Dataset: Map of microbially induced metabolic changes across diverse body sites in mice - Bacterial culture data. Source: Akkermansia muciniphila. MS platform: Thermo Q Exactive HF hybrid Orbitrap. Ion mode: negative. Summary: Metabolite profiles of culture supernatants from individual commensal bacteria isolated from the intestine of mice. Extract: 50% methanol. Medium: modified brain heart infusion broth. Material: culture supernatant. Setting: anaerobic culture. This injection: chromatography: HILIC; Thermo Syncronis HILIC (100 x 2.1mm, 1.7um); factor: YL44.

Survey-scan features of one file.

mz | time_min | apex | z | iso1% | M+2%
92.934 | 6.79 | 8.5e3 | - | - | -
399.093 | 6.79 | 8.0e3 | - | - | -
238.857 | 6.79 | 8.0e3 | - | - | -
94.919 | 6.79 | 6.4e3 | - | - | -
300.119 | 6.80 | 2.1e4 | - | - | -
364.802 | 6.80 | 9.9e3 | - | - | -
234.847 | 6.81 | 2.4e4 | - | - | -
392.748 | 6.81 | 1.4e4 | - | - | -
237.100 | 6.81 | 1.3e4 | - | - | -
94.917 | 6.81 | 1.1e4 | - | - | -
190.888 | 6.81 | 1.0e4 | - | - | -
453.193 | 6.82 | 2.5e4 | - | - | -
404.774 | 6.82 | 2.4e4 | - | - | -
236.844 | 6.82 | 2.2e4 | - | - | -
337.017 | 6.82 | 2.1e4 | - | - | -
396.742 | 6.82 | 1.9e4 | 2 | 52 | -
246.873 | 6.82 | 1.9e4 | - | - | -
130.875 | 6.82 | 1.7e4 | - | - | -
168.875 | 6.82 | 1.6e4 | - | - | -
360.793 | 6.82 | 1.2e4 | - | - | -
489.270 | 6.82 | 1.2e4 | - | - | -
464.729 | 6.82 | 1.0e4 | - | - | -
462.732 | 6.82 | 9.1e3 | - | - | -
104.973 | 6.82 | 9.0e3 | - | - | -
241.118 | 6.82 | 7.2e3 | - | - | -
354.847 | 6.83 | 5.6e4 | - | - | -
356.844 | 6.83 | 5.5e4 | - | - | -
290.854 | 6.83 | 5.2e4 | - | - | -
346.816 | 6.83 | 4.7e4 | - | - | -
312.863 | 6.83 | 4.1e4 | - | - | -
344.819 | 6.83 | 4.0e4 | - | - | -
302.834 | 6.83 | 3.4e4 | - | - | -
441.187 | 6.83 | 3.4e4 | - | - | -
315.035 | 6.83 | 3.3e4 | - | - | -
330.202 | 6.83 | 3.3e4 | - | - | -
304.831 | 6.83 | 3.0e4 | - | - | -
244.876 | 6.83 | 2.9e4 | - | - | -
174.864 | 6.83 | 2.8e4 | - | - | -
414.803 | 6.83 | 2.6e4 | - | - | -
232.896 | 6.83 | 2.5e4 | - | - | -
419.205 | 6.83 | 2.4e4 | - | - | -
348.813 | 6.83 | 2.4e4 | - | - | -
412.806 | 6.83 | 2.1e4 | - | - | -
227.139 | 6.83 | 1.9e4 | - | - | -
358.841 | 6.83 | 1.8e4 | - | - | -
402.777 | 6.83 | 1.6e4 | - | - | -
482.790 | 6.83 | 1.5e4 | - | - | -
472.761 | 6.83 | 1.4e4 | - | - | -
446.020 | 6.83 | 1.4e4 | - | - | -
372.818 | 6.83 | 1.4e4 | - | - | -
366.178 | 6.83 | 1.3e4 | - | - | -
556.312 | 6.83 | 1.3e4 | - | - | -
480.793 | 6.83 | 1.3e4 | - | - | -
306.844 | 6.83 | 1.3e4 | - | - | -
279.058 | 6.83 | 1.3e4 | - | - | -
204.042 | 6.83 | 1.3e4 | - | - | -
460.230 | 6.83 | 1.2e4 | - | - | -
306.828 | 6.83 | 1.2e4 | - | - | -
633.323 | 6.83 | 1.2e4 | - | - | -
164.909 | 6.83 | 1.2e4 | - | - | -
325.064 | 6.83 | 1.2e4 | - | - | -
124.885 | 6.83 | 1.1e4 | - | - | -
470.764 | 6.83 | 1.1e4 | - | - | -
438.808 | 6.83 | 1.1e4 | - | - | -
416.800 | 6.83 | 1.1e4 | - | - | -
426.828 | 6.83 | 1.0e4 | - | - | -
317.032 | 6.83 | 1.0e4 | - | - | -
430.777 | 6.83 | 1.0e4 | - | - | -
420.748 | 6.83 | 9.5e3 | - | - | -
428.779 | 6.83 | 8.5e3 | - | - | -
474.758 | 6.83 | 7.9e3 | - | - | -
121.029 | 6.83 | 7.6e3 | - | - | -
389.065 | 6.83 | 6.6e3 | - | - | -
215.032 | 6.84 | 6.3e4 | - | - | -
417.216 | 6.84 | 5.0e4 | 1 | 18 | -
61.988 | 6.84 | 4.7e4 | - | - | -
84.009 | 6.84 | 4.2e4 | - | - | -
188.045 | 6.84 | 3.5e4 | - | - | -
314.860 | 6.84 | 3.2e4 | - | - | -
293.149 | 6.84 | 3.2e4 | - | - | -
217.029 | 6.84 | 2.0e4 | - | - | -
370.821 | 6.84 | 1.6e4 | - | - | -
298.061 | 6.84 | 1.6e4 | - | - | -
190.042 | 6.84 | 1.5e4 | - | - | -
440.805 | 6.84 | 1.2e4 | - | - | -
74.962 | 6.84 | 1.1e4 | - | - | -
119.976 | 6.84 | 1.1e4 | - | - | -
443.184 | 6.84 | 1.0e4 | - | - | -
148.979 | 6.84 | 8.7e3 | - | - | -
292.851 | 6.84 | 6.5e3 | - | - | -
279.109 | 6.85 | 6.0e4 | - | - | -
283.163 | 6.85 | 3.7e4 | - | - | -
318.119 | 6.85 | 2.5e4 | - | - | -
242.100 | 6.85 | 1.1e4 | - | - | -
229.155 | 6.85 | 9.1e3 | - | - | -
247.111 | 6.85 | 8.3e3 | - | - | -
388.062 | 6.86 | 6.5e4 | - | - | -
459.226 | 6.86 | 5.4e4 | - | - | -
451.215 | 6.86 | 4.6e4 | 1 | 17 | -
296.064 | 6.86 | 4.2e4 | - | - | -
